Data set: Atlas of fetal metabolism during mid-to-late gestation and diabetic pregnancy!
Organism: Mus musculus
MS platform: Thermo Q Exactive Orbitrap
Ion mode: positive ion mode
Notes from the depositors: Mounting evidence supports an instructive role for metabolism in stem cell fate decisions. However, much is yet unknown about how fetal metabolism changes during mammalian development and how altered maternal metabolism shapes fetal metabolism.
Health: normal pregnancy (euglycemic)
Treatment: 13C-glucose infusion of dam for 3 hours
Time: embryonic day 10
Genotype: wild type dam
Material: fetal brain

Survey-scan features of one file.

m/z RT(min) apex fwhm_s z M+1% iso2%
120.1019 4.45 2.9e4 20 - - -
136.0755 4.45 2.6e4 42 - - -
601.3323 4.45 2.1e4 39 - - -
233.0418 4.45 1.8e4 23 - - -
438.1956 4.45 1.8e4 13 - - -
326.1804 4.45 1.6e4 17 - - -
381.2967 4.45 1.3e4 20 - - -
262.1433 4.45 1.1e4 20 - - -
342.1689 4.45 1.0e4 20 - - -
217.0678 4.50 1.8e5 29 1 8 -
197.1130 4.50 1.4e5 17 - - -
168.0765 4.50 1.2e5 36 - - -
176.0656 4.50 4.0e4 29 - - -
231.1075 4.50 3.9e4 39 - - -
420.1786 4.50 3.3e4 23 - - -
413.3727 4.50 3.2e4 32 - - -
204.0853 4.50 3.0e4 29 - - -
221.0916 4.50 3.0e4 33 - - -
204.1636 4.50 2.8e4 36 - - -
258.0942 4.50 2.5e4 32 - - -
384.0669 4.50 2.5e4 32 - - -
387.1524 4.50 1.9e4 20 - - -
162.0215 4.50 1.7e4 26 - - -
144.1209 4.50 1.6e4 23 - - -
117.1388 4.50 1.5e4 20 - - -
240.1084 4.50 1.5e4 23 - - -
252.0478 4.50 1.5e4 42 - - -
201.1231 4.50 1.4e4 42 - - -
155.1064 4.50 1.2e4 23 - - -
297.1452 4.50 1.1e4 23 - - -
256.0961 4.50 1.1e4 17 - - -
370.2327 4.55 1.5e5 45 1 21 -
204.1323 4.55 1.2e5 39 - - -
204.1149 4.55 1.2e5 26 - - -
126.0775 4.55 1.1e5 29 - - -
231.0736 4.55 9.3e4 32 - - -
76.0763 4.55 7.5e4 32 - - -
192.0652 4.55 6.0e4 32 - - -
445.1638 4.55 4.6e4 74 - - -
204.1439 4.55 3.5e4 16 - - -
